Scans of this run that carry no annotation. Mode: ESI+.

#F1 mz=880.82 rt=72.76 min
mz <- c(552.5033, 577.5997, 578.5973, 579.5684, 580.5577, 581.6129, 605.5893, 606.5823, 607.5656, 863.8607)
intensity <- c(150, 227, 732, 980, 707, 743, 183, 713, 999, 189)

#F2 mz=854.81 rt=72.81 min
mz <- c(551.5519, 552.5494, 553.5115, 579.6473, 580.5724, 581.5247, 608.6357, 609.5800, 835.9084, 836.8840)
intensity <- c(169, 564, 550, 228, 802, 999, 51, 62, 14, 51)

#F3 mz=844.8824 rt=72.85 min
mz <- c(536.6455, 576.5370, 659.6005, 784.9130, 788.8134, 808.9098, 809.9150, 812.9742, 826.9145, 827.9150)
intensity <- c(237, 64, 92, 47, 149, 68, 228, 67, 760, 999)

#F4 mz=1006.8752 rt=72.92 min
mz <- c(285.1981, 651.5724, 659.6630, 679.6070, 685.7261, 687.6996, 705.6374, 707.6531, 971.8848, 989.8989)
intensity <- c(50, 170, 156, 198, 87, 999, 52, 39, 48, 665)

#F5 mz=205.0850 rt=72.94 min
mz <- c(187.1538)
intensity <- c(999)

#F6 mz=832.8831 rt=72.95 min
mz <- c(124.9995, 130.0857, 184.0729, 239.2368, 267.2674, 295.2989, 323.3304, 476.4785, 548.5742, 814.8700)
intensity <- c(33, 21, 999, 43, 90, 24, 37, 19, 69, 25)

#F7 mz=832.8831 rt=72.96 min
mz <- c(184.0901, 508.5679, 548.6562, 566.7971, 576.8012, 759.0742, 779.9558, 797.9047, 814.9745, 815.9547)
intensity <- c(85, 59, 102, 43, 24, 45, 102, 999, 255, 231)

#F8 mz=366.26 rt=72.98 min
mz <- c(90.9243, 95.0855, 114.1562, 197.0587, 197.8721, 296.3131, 321.2949, 323.8813, 325.3806, 366.2636)
intensity <- c(202, 206, 214, 999, 208, 195, 242, 207, 186, 383)

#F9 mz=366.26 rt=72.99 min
mz <- c(123.1166, 274.2481, 306.2513, 308.8300, 311.0377, 321.2499, 331.4083, 340.1844, 348.2945, 349.4334)
intensity <- c(264, 170, 168, 999, 542, 176, 235, 336, 833, 679)

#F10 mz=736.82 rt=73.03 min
mz <- c(155.1906, 356.3763, 370.4078, 371.3492, 372.3529, 680.7875, 701.4673, 718.0295, 719.6241, 720.3754)
intensity <- c(12, 71, 12, 23, 36, 49, 13, 48, 999, 23)

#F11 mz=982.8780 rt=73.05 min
mz <- c(603.5757, 627.5967, 631.6378, 655.6138, 659.6782, 681.6472, 683.6523, 947.9052, 965.3149, 965.9457)
intensity <- c(88, 97, 166, 188, 72, 96, 317, 111, 73, 999)

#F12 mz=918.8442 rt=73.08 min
mz <- c(563.5256, 591.5580, 605.5603, 617.6188, 619.5878, 631.6279, 633.5977, 645.6130, 659.6501, 901.8737)
intensity <- c(233, 774, 621, 450, 999, 238, 283, 363, 247, 370)

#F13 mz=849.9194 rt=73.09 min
mz <- c(549.4940, 551.5499, 563.4587, 577.5303, 579.6679, 605.5140, 814.9188, 815.8981, 832.9319, 833.9061)
intensity <- c(25, 96, 16, 146, 16, 25, 122, 117, 999, 46)

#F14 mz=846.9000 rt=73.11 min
mz <- c(325.2930, 547.6863, 575.6747, 661.6901, 787.0078, 794.0770, 811.0016, 811.9886, 828.9251, 829.9330)
intensity <- c(53, 94, 128, 180, 78, 73, 135, 654, 908, 999)

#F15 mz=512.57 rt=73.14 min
mz <- c(339.3804, 340.3837, 356.3878, 357.3909, 358.3940)
intensity <- c(25, 34, 210, 976, 999)

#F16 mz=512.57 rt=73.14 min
mz <- c(356.4732, 357.4667, 358.4057)
intensity <- c(208, 948, 999)

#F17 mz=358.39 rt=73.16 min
mz <- c(338.3759, 340.4176, 358.3922)
intensity <- c(17, 301, 999)

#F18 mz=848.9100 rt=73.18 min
mz <- c(549.5162, 551.5362, 575.5612, 577.5462, 773.9233, 795.9446, 813.4822, 814.0952, 830.9224, 831.9317)
intensity <- c(242, 62, 187, 228, 74, 238, 155, 563, 412, 999)

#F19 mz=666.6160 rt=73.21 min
mz <- c(272.3311, 367.6560, 369.3119, 369.9608, 395.4084, 576.7725, 610.6176, 647.7825, 648.6729, 649.7167)
intensity <- c(65, 14, 999, 22, 16, 92, 38, 58, 76, 101)

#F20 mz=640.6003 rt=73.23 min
mz <- c(326.3726, 354.3828, 621.7945, 622.7895, 623.6844)
intensity <- c(74, 96, 999, 694, 124)

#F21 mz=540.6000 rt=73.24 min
mz <- c(282.3156, 283.3180, 284.3223, 300.3253, 301.3286, 302.3320, 329.3600, 339.3790, 340.3844, 386.4230)
intensity <- c(31, 36, 30, 408, 999, 559, 30, 29, 17, 18)

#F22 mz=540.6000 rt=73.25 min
mz <- c(302.3548)
intensity <- c(999)

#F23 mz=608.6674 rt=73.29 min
mz <- c(590.7330, 591.7301)
intensity <- c(999, 422)

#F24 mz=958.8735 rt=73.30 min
mz <- c(575.5592, 577.5292, 603.5861, 631.6245, 659.6544, 660.5135, 685.6878, 687.6522, 923.9482, 941.8725)
intensity <- c(40, 33, 488, 876, 999, 25, 43, 404, 24, 398)

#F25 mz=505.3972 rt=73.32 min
mz <- c(151.1012, 193.1443, 253.0684, 445.4661, 447.3748, 469.5593, 487.5720, 488.6860, 496.7792, 497.4823)
intensity <- c(130, 120, 106, 97, 153, 167, 999, 123, 125, 112)

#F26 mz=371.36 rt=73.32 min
mz <- c(135.1168, 147.1167, 148.1198, 161.1324, 162.1359, 216.1831, 244.2132, 260.2433, 261.2498, 371.3571)
intensity <- c(9, 8, 12, 10, 12, 9, 7, 8, 10, 999)

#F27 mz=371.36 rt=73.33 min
mz <- c(136.1053, 204.1889, 234.2231, 235.2548, 244.2245, 245.2343, 259.2387, 260.2614, 288.3152, 289.2818)
intensity <- c(495, 557, 543, 501, 999, 970, 660, 606, 514, 576)

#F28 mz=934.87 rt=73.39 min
mz <- c(578.5589, 579.5294, 605.6332, 606.5834, 607.5356, 634.6270, 635.5808, 660.6748, 661.6125, 917.8849)
intensity <- c(486, 456, 654, 943, 999, 618, 670, 426, 638, 543)

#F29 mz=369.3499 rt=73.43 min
mz <- c(109.1009, 135.1165, 147.1166, 149.1322, 161.1321, 175.1478, 215.1791, 243.2104, 259.2416, 369.3509)
intensity <- c(61, 102, 144, 55, 134, 60, 49, 63, 51, 999)

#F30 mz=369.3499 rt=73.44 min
mz <- c(135.1114, 147.1077, 161.1450, 189.1686, 203.1779, 233.2414, 243.2364, 257.2240, 259.2611, 287.3458)
intensity <- c(427, 454, 539, 487, 443, 675, 999, 480, 576, 632)

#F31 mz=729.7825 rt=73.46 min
mz <- c(407.4614, 421.4946, 477.5385, 561.7391, 575.7076, 603.7993, 645.7486, 659.8329, 673.9218, 711.8596)
intensity <- c(101, 101, 131, 119, 126, 102, 140, 125, 126, 999)

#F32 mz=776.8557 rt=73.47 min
mz <- c(155.1320, 169.1414, 183.1243, 195.1429, 300.3514, 356.3647, 370.3598, 758.1296, 759.6683, 760.3975)
intensity <- c(17, 17, 17, 16, 19, 14, 39, 49, 999, 14)

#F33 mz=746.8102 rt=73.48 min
mz <- c(184.0493, 284.3146, 478.5364, 605.6872, 710.8403, 711.9268, 715.9427, 716.9109, 728.8113, 729.8436)
intensity <- c(124, 67, 31, 192, 53, 137, 32, 42, 550, 999)

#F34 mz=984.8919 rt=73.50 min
mz <- c(601.5462, 605.6138, 629.6025, 657.6518, 683.6736, 685.6506, 687.6785, 711.6602, 949.9330, 967.8831)
intensity <- c(157, 112, 318, 246, 131, 456, 282, 122, 130, 999)

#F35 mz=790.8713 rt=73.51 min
mz <- c(296.3305, 506.5653, 520.5808, 534.5968, 535.5998, 538.5912, 562.6271, 772.8630, 773.8672, 790.8726)
intensity <- c(5, 6, 7, 109, 44, 10, 8, 35, 19, 999)

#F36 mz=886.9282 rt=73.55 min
mz <- c(184.0473, 602.7010, 829.0027, 830.8901, 834.0302, 841.1903, 851.0423, 851.9752, 868.9946, 869.9688)
intensity <- c(31, 40, 33, 107, 34, 33, 69, 191, 558, 999)

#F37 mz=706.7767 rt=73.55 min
mz <- c(184.0730, 324.3247, 338.3773, 352.3900, 356.3879, 534.5595, 552.5702, 618.6522, 688.7717, 706.7833)
intensity <- c(434, 73, 122, 98, 550, 295, 195, 125, 67, 999)

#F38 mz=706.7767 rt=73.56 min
mz <- c(184.0459, 352.4175, 356.4094, 552.6309, 618.6927, 636.7190, 660.7776, 688.2117, 688.9120, 689.8179)
intensity <- c(63, 56, 282, 553, 237, 51, 127, 45, 329, 999)

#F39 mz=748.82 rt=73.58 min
mz <- c(184.0580, 328.3683, 364.3222, 385.2814, 607.7705, 690.9068, 712.8116, 713.8755, 730.8891, 731.8715)
intensity <- c(60, 28, 36, 25, 20, 28, 24, 62, 298, 999)

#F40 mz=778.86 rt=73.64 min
mz <- c(169.1904, 356.4221, 370.4210, 371.3743, 372.4142, 392.4749, 743.6697, 760.1516, 761.0526, 761.9171)
intensity <- c(22, 123, 26, 39, 75, 25, 73, 45, 268, 999)

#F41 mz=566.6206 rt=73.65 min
mz <- c(268.2995, 272.2944, 282.3148, 286.3095, 300.3254, 352.3935, 394.4400, 436.4865, 478.5336, 566.6184)
intensity <- c(21, 31, 999, 38, 66, 18, 19, 179, 60, 117)

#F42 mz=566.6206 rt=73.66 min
mz <- c(272.2937, 282.3112, 286.3275, 300.3147, 352.4295, 394.4419, 436.4923, 438.4991, 478.5547, 566.6172)
intensity <- c(56, 999, 99, 175, 35, 40, 511, 56, 169, 500)

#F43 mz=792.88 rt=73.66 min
mz <- c(296.3309, 297.3344, 534.5973, 535.5998, 536.6036, 539.5941, 563.6310, 773.8660, 774.8701, 792.8793)
intensity <- c(150, 106, 402, 999, 246, 94, 99, 363, 145, 783)

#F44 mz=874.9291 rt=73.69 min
mz <- c(550.6644, 575.6204, 577.6124, 601.5783, 603.6115, 801.1143, 821.9805, 839.9810, 857.0947, 857.9738)
intensity <- c(21, 62, 44, 40, 24, 38, 131, 999, 137, 271)

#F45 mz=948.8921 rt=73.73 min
mz <- c(593.5651, 620.5942, 621.5585, 633.6055, 647.6111, 648.7381, 649.6324, 675.6541, 931.0062, 931.9775)
intensity <- c(71, 16, 21, 150, 999, 68, 482, 88, 23, 44)

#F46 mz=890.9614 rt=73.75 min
mz <- c(566.7694, 591.6636, 594.7597, 617.7756, 622.7595, 838.0698, 856.0444, 872.2274, 873.2104, 874.0666)
intensity <- c(77, 191, 64, 79, 102, 250, 816, 77, 617, 999)

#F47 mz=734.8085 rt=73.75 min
mz <- c(97.1007, 111.1161, 124.9996, 184.0729, 300.3260, 338.3770, 354.3716, 356.3871, 688.7647, 734.8140)
intensity <- c(27, 31, 27, 999, 36, 69, 97, 180, 48, 260)

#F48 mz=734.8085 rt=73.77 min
mz <- c(184.0423, 354.3817, 356.3692, 412.3619, 580.6953, 610.7327, 688.7784, 716.7707, 717.7811, 734.8171)
intensity <- c(96, 23, 110, 29, 32, 23, 74, 149, 999, 482)

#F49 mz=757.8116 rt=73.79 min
mz <- c(519.5373, 547.6050, 589.5215, 603.6586, 617.6606, 631.7611, 645.7906, 673.7048, 687.7963, 739.7869)
intensity <- c(91, 98, 96, 106, 89, 104, 106, 107, 99, 999)

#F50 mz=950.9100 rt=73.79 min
mz <- c(95.0850, 97.1007, 109.1008, 111.1164, 123.1164, 137.1322, 311.2931, 383.3511, 648.5989, 649.6114)
intensity <- c(114, 84, 129, 52, 101, 54, 82, 65, 62, 999)

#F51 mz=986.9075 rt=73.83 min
mz <- c(577.5522, 603.5641, 631.5891, 659.6395, 685.6680, 687.6643, 713.6716, 715.6828, 951.9008, 969.9127)
intensity <- c(34, 282, 624, 830, 24, 999, 41, 256, 29, 462)

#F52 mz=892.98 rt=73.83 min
mz <- c(95.0846, 97.1014, 109.1008, 123.1165, 125.0965, 143.1060, 184.0740, 246.1835, 837.7303, 892.9788)
intensity <- c(99, 141, 115, 166, 88, 103, 212, 100, 166, 999)

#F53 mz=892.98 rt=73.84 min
mz <- c(837.8516, 840.0698, 843.9691, 857.0807, 858.0197, 874.0440, 875.0732, 876.0222)
intensity <- c(49, 17, 17, 109, 118, 49, 999, 59)

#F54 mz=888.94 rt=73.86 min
mz <- c(283.1470, 367.3406, 604.6743, 832.9692, 836.0143, 852.9969, 853.9153, 870.0695, 871.0084, 871.9275)
intensity <- c(72, 55, 55, 52, 67, 90, 499, 59, 559, 999)

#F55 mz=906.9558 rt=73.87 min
mz <- c(577.6672, 579.5974, 605.5827, 606.7496, 607.6315, 633.7126, 854.0408, 872.0616, 889.0000, 889.9050)
intensity <- c(83, 134, 999, 124, 503, 291, 99, 120, 320, 192)

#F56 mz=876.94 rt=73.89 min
mz <- c(575.5680, 576.7689, 577.5593, 603.6039, 605.6456, 803.0214, 823.9547, 841.9045, 858.9466, 859.9288)
intensity <- c(30, 29, 318, 115, 39, 37, 111, 999, 176, 563)

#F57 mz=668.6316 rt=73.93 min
mz <- c(340.1090, 346.4304, 369.3165, 521.5932, 528.3446, 595.5353, 612.7413, 625.7701, 650.7729, 651.8706)
intensity <- c(35, 22, 999, 28, 19, 29, 34, 14, 90, 122)

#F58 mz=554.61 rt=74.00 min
mz <- c(283.3175, 296.3305, 297.3341, 356.3882, 357.3911, 358.3943, 522.5791, 535.6000, 536.6016, 554.6141)
intensity <- c(67, 51, 124, 243, 939, 734, 33, 92, 43, 999)

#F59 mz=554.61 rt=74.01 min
mz <- c(283.3123, 358.3782, 400.4671, 521.6618, 535.6597, 554.6093)
intensity <- c(11, 999, 16, 11, 11, 130)

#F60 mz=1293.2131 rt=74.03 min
mz <- c(638.6312, 666.6569, 680.7841, 694.7298, 708.6461, 1039.8966, 1041.9869, 1257.4199, 1275.4427, 1276.3832)
intensity <- c(288, 711, 215, 301, 222, 245, 385, 262, 999, 212)

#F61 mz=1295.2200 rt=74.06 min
mz <- c(666.7732, 667.7474, 668.7454, 692.6816, 694.7799, 1043.1226, 1044.0892, 1258.9731, 1277.4232, 1278.4075)
intensity <- c(639, 316, 257, 999, 625, 394, 368, 270, 986, 369)

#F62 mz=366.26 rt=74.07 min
mz <- c(267.2756, 306.2123, 309.0273, 311.2953, 322.3708, 331.1447, 334.2809, 340.1568, 348.4059, 349.3116)
intensity <- c(169, 303, 999, 393, 426, 287, 283, 206, 738, 756)

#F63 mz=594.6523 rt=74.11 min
mz <- c(272.3000, 282.2983, 300.3331, 310.3255, 338.3818, 340.4078, 352.3901, 356.4139, 394.4149, 436.4887)
intensity <- c(999, 34, 334, 27, 81, 57, 44, 85, 28, 28)

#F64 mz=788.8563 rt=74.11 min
mz <- c(97.1008, 109.1007, 111.1162, 123.1167, 184.0730, 284.2942, 757.8362, 770.8311, 771.8323, 788.8543)
intensity <- c(40, 47, 36, 51, 999, 69, 31, 30, 37, 990)

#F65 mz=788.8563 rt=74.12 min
mz <- c(184.0447, 284.2335, 520.7188, 603.6390, 752.8854, 753.9214, 759.0438, 770.2319, 770.9679, 771.9475)
intensity <- c(147, 62, 38, 52, 73, 148, 31, 59, 425, 999)

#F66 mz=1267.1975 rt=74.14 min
mz <- c(638.6177, 652.5592, 680.6193, 706.5497, 1179.5623, 1207.3247, 1231.3383, 1233.3188, 1249.2454, 1250.4020)
intensity <- c(137, 91, 97, 92, 113, 188, 159, 101, 999, 220)

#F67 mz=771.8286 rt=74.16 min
mz <- c(474.5069, 519.5410, 575.6210, 631.7425, 645.7202, 687.7169, 701.7487, 715.7421, 744.8450, 753.7778)
intensity <- c(137, 112, 96, 89, 102, 117, 99, 135, 156, 999)

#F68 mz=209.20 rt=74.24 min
mz <- c(139.0846, 149.0403, 153.1948, 166.0456, 167.0726, 168.1127, 182.2346, 191.0497, 192.0149)
intensity <- c(116, 999, 25, 19, 601, 11, 113, 800, 10)

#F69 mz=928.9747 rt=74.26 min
mz <- c(629.7219, 785.8058, 869.1572, 871.1231, 873.0914, 893.0530, 894.0208, 910.1628, 911.0667, 912.0260)
intensity <- c(32, 27, 30, 36, 90, 60, 152, 39, 447, 999)

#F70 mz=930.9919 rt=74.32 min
mz <- c(297.1386, 339.2831, 603.7258, 631.6342, 878.0767, 894.9524, 895.9896, 912.0912, 913.0624, 913.9952)
intensity <- c(51, 55, 51, 118, 75, 58, 483, 60, 553, 999)

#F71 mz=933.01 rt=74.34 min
mz <- c(577.5771, 605.5953, 631.6565, 633.6775, 659.7365, 687.7749, 880.1000, 898.0630, 915.0536, 916.0272)
intensity <- c(95, 174, 61, 149, 118, 57, 253, 815, 450, 999)

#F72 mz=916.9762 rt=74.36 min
mz <- c(823.9912, 843.0328, 864.0207, 882.0194, 898.1412, 899.0950, 900.0352)
intensity <- c(13, 30, 136, 999, 17, 95, 241)

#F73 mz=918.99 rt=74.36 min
mz <- c(109.1010, 123.1167, 300.3275, 352.3918, 356.3894, 594.6525, 650.7123, 844.9416, 900.9737, 918.9940)
intensity <- c(15, 17, 10, 15, 11, 18, 16, 15, 21, 999)

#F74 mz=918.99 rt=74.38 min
mz <- c(594.7518, 619.5468, 645.6711, 647.7457, 845.0272, 865.9382, 883.9293, 884.6138, 901.1342, 901.9695)
intensity <- c(22, 31, 75, 27, 31, 130, 999, 29, 142, 541)

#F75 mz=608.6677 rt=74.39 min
mz <- c(282.3150, 286.3096, 296.3305, 300.3253, 352.3932, 436.4865, 520.5802, 590.6584, 591.6623, 608.6691)
intensity <- c(120, 7, 44, 12, 45, 14, 13, 38, 9, 999)

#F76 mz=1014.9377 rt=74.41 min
mz <- c(603.6076, 631.6494, 659.6911, 687.7380, 713.7197, 715.7408, 743.8120, 980.0048, 997.3879, 998.0538)
intensity <- c(115, 73, 735, 999, 20, 497, 26, 22, 26, 296)

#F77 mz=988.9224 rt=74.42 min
mz <- c(577.5460, 603.6591, 605.5703, 633.6398, 661.6387, 687.6671, 689.7076, 715.6982, 743.7398, 971.9638)
intensity <- c(285, 260, 338, 999, 293, 371, 884, 722, 43, 339)

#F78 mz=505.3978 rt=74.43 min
mz <- c(109.0298, 111.0885, 123.0542, 193.2199, 267.1750, 393.3238, 421.4042, 445.4831, 488.5343, 497.0338)
intensity <- c(519, 618, 443, 573, 430, 430, 382, 572, 604, 999)

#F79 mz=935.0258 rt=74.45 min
mz <- c(605.7119, 633.7817, 661.7323, 879.8835, 882.0285, 899.0752, 900.0529, 916.4261, 917.1163, 918.0444)
intensity <- c(17, 23, 23, 31, 20, 127, 131, 72, 999, 91)

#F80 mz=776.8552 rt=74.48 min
mz <- c(184.0728, 216.2318, 268.2990, 272.2941, 282.3147, 296.3300, 300.3252, 356.3880, 758.8467, 776.8560)
intensity <- c(15, 16, 31, 127, 31, 54, 270, 55, 36, 999)

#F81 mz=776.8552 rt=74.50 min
mz <- c(272.2969, 296.3439, 300.3222, 356.4108, 730.9854, 758.3450, 759.0188, 759.9174)
intensity <- c(77, 25, 206, 86, 45, 40, 272, 999)

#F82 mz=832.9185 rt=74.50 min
mz <- c(184.0730, 300.3250, 324.3238, 520.5798, 548.6126, 576.6434, 590.6597, 814.9094, 815.9092, 832.9188)
intensity <- c(112, 6, 5, 32, 8, 43, 22, 39, 7, 999)

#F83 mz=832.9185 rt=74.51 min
mz <- c(184.1199, 370.4302, 520.5547, 521.5156, 576.6467, 590.7946, 734.9858, 797.9380, 814.9268, 815.9134)
intensity <- c(80, 31, 46, 31, 73, 57, 31, 47, 448, 999)

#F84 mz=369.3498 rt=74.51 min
mz <- c(109.1008, 135.1166, 147.1166, 149.1323, 161.1322, 175.1478, 215.1792, 243.2101, 259.2414, 369.3510)
intensity <- c(96, 146, 194, 80, 187, 95, 81, 80, 79, 999)

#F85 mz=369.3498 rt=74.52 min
mz <- c(135.1214, 147.1470, 161.1676, 189.2090, 203.1757, 233.2486, 243.2328, 257.2380, 259.2570, 287.3033)
intensity <- c(535, 449, 631, 502, 532, 689, 999, 535, 545, 671)

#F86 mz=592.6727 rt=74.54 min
mz <- c(284.3312, 340.3938, 592.6743)
intensity <- c(14, 13, 999)

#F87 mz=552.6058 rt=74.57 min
mz <- c(296.3285, 297.3087, 300.3282, 352.3798, 356.3965, 398.4054, 496.2643, 534.5969, 535.5892)
intensity <- c(185, 49, 38, 30, 999, 50, 29, 274, 216)

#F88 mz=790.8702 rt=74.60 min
mz <- c(426.3810, 534.7456, 552.7250, 563.5172, 592.7479, 605.6311, 756.8584, 772.4321, 773.1789, 774.0573)
intensity <- c(24, 28, 28, 26, 184, 296, 25, 91, 366, 999)

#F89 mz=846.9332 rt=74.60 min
mz <- c(534.5968, 535.5999, 562.6279, 590.6591, 591.6628, 592.6672, 594.6547, 828.9268, 829.9294, 846.9352)
intensity <- c(48, 20, 7, 87, 39, 7, 7, 39, 26, 999)

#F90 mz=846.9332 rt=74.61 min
mz <- c(534.1616, 534.8596, 562.7589, 576.8345, 590.7822, 591.8300, 594.7445, 829.0535, 830.0527)
intensity <- c(22, 251, 35, 20, 521, 43, 26, 999, 148)

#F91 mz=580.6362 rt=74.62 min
mz <- c(282.3207, 300.3552, 338.4185, 356.4217, 384.4363, 426.4890, 427.1094, 492.5807, 562.6713, 563.6787)
intensity <- c(52, 48, 49, 189, 278, 999, 35, 69, 53, 29)

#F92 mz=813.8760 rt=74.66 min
mz <- c(561.6580, 603.6647, 631.6458, 687.8346, 715.8132, 729.8205, 743.8848, 757.9091, 786.8919, 795.9423)
intensity <- c(114, 105, 117, 128, 126, 111, 132, 165, 174, 999)

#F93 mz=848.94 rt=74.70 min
mz <- c(534.8029, 535.8817, 590.8300, 591.8428, 830.1709)
intensity <- c(83, 153, 142, 337, 999)

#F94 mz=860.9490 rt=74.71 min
mz <- c(183.2197, 197.1995, 211.1431, 225.1718, 300.2802, 825.8434, 841.8087, 842.4440, 843.1815, 843.9327)
intensity <- c(24, 20, 30, 23, 22, 15, 24, 72, 296, 999)

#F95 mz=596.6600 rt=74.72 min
mz <- c(357.4434, 358.4393)
intensity <- c(999, 699)

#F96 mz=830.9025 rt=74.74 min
mz <- c(812.9968, 814.0300)
intensity <- c(550, 999)

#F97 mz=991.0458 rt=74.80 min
mz <- c(579.5429, 605.6069, 607.7151, 689.7274, 691.7418, 703.7499, 717.7830, 926.0190, 973.1071, 974.0323)
intensity <- c(607, 123, 166, 999, 360, 150, 564, 123, 334, 228)

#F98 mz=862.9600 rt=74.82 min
mz <- c(194.9975, 356.4074, 370.3358, 372.3590, 563.5927, 577.6863, 591.6694, 828.0224, 844.3204, 845.8096)
intensity <- c(14, 65, 31, 34, 27, 16, 23, 15, 107, 999)

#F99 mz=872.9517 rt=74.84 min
mz <- c(687.7415, 774.9007, 788.9457, 815.0067, 831.0675, 837.0240, 838.0141, 840.9603, 855.0217, 855.9995)
intensity <- c(73, 249, 90, 69, 76, 95, 315, 104, 999, 981)

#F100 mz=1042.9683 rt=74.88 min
mz <- c(95.0850, 97.1007, 109.1008, 121.1007, 135.1165, 293.2829, 303.3043, 321.3142, 687.6264, 715.6583)
intensity <- c(120, 75, 91, 68, 84, 90, 53, 175, 999, 587)

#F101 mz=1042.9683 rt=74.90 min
mz <- c(631.6393, 659.6707, 687.6908, 688.3434, 715.7052, 716.3495, 743.7461, 1008.0280, 1025.3416, 1026.0488)
intensity <- c(23, 48, 999, 19, 694, 15, 52, 12, 22, 209)

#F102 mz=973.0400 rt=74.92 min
mz <- c(664.8854, 704.8555, 885.3582, 899.1495, 913.1680, 927.2769, 937.1466, 938.1554, 955.1526, 956.1489)
intensity <- c(278, 81, 75, 85, 166, 81, 137, 624, 999, 542)

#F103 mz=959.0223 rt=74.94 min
mz <- c(659.6903, 801.9048, 866.0288, 885.0621, 906.0309, 924.0438, 924.7481, 940.1737, 941.2344, 942.0938)
intensity <- c(10, 10, 16, 23, 136, 999, 14, 19, 103, 252)

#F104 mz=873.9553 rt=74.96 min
mz <- c(300.3246, 575.6696, 577.6708, 601.6326, 603.5927, 689.8226, 840.0807, 856.2455, 857.2188, 858.0355)
intensity <- c(38, 180, 85, 99, 62, 70, 102, 81, 399, 999)

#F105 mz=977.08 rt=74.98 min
mz <- c(677.7496, 705.8300, 921.0519, 922.0416, 928.1472, 941.2183, 942.1735, 957.7446, 959.1472, 960.1954)
intensity <- c(34, 38, 28, 146, 34, 98, 92, 25, 999, 73)

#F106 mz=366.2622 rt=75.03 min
mz <- c(123.9992, 146.9854, 197.0594, 208.2267, 209.1843, 234.2672, 308.8230, 366.2628)
intensity <- c(180, 186, 933, 217, 216, 203, 237, 999)

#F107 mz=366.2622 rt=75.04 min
mz <- c(212.0961, 240.2063, 306.2946, 309.0346, 311.2633, 322.3561, 331.3765, 340.2211, 348.2986, 349.2545)
intensity <- c(107, 98, 78, 999, 291, 253, 152, 421, 643, 351)

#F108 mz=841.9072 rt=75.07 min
mz <- c(519.5883, 533.6617, 631.7710, 645.8434, 673.8067, 687.8385, 715.9268, 757.9664, 771.9816, 823.9664)
intensity <- c(108, 101, 116, 126, 109, 153, 114, 91, 110, 999)

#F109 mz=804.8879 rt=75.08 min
mz <- c(272.2945, 282.3151, 296.3308, 297.3342, 300.3255, 301.3287, 328.3568, 786.8773, 787.8805, 804.8884)
intensity <- c(78, 122, 312, 43, 999, 134, 58, 82, 43, 406)

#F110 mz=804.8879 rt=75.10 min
mz <- c(272.2949, 282.3415, 300.3402, 301.3472, 356.4274, 608.6863, 786.9738, 787.9746)
intensity <- c(47, 73, 999, 137, 63, 46, 597, 495)

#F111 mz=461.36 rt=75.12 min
mz <- c(85.1083, 99.0712, 141.1331, 148.9740, 155.1203, 289.0900, 303.1055, 307.1633, 321.2280, 443.4531)
intensity <- c(508, 449, 806, 116, 651, 999, 929, 411, 229, 177)

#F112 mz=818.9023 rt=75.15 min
mz <- c(338.4195, 356.4091, 562.7884, 580.7846, 633.6902, 664.8315, 772.9716, 800.2466, 801.1675, 801.9678)
intensity <- c(13, 69, 19, 30, 18, 17, 33, 25, 192, 999)

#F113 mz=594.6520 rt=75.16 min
mz <- c(272.2906, 282.3520, 296.3457, 300.3562, 440.5172, 520.6681, 521.7072, 538.6530, 539.2591, 576.7494)
intensity <- c(33, 33, 11, 46, 19, 60, 10, 999, 29, 15)

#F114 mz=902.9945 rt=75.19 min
mz <- c(547.7087, 603.6492, 605.7241, 650.7986, 845.1588, 867.2751, 868.1712, 884.3171, 885.3444, 886.0964)
intensity <- c(31, 406, 35, 71, 41, 32, 77, 80, 464, 999)

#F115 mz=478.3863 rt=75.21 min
mz <- c(168.0250, 318.3492, 324.3407, 419.3853, 433.4966, 443.1472, 446.0979, 460.4179, 461.4530, 462.4158)
intensity <- c(96, 66, 72, 106, 147, 151, 168, 999, 527, 108)

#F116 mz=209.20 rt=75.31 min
mz <- c(139.1804, 148.9780, 166.9945, 168.1959, 190.9872)
intensity <- c(125, 999, 548, 11, 846)

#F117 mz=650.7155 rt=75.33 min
mz <- c(282.3514, 300.3549, 370.4425, 454.5492, 496.6054, 520.6654, 562.6872, 576.7347, 594.7511, 632.7914)
intensity <- c(180, 406, 873, 999, 877, 91, 109, 98, 265, 54)

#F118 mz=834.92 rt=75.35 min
mz <- c(356.4155, 535.5925, 563.6119, 596.8257, 638.7596, 680.8401, 744.9657, 803.0169, 816.8992, 817.8807)
intensity <- c(151, 89, 200, 49, 81, 999, 87, 53, 458, 759)

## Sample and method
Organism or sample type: Homo sapiens
MS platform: LTQ Orbitrap Velos
Run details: time: 12 h; material: primary human microvascular endothelial cells; method: lipidomics, positive mode, HSS T3 column, LTQ Orbitrap Velos; extract: MPLEx chloroform phase (lipids); treatment: mock infection
Dataset: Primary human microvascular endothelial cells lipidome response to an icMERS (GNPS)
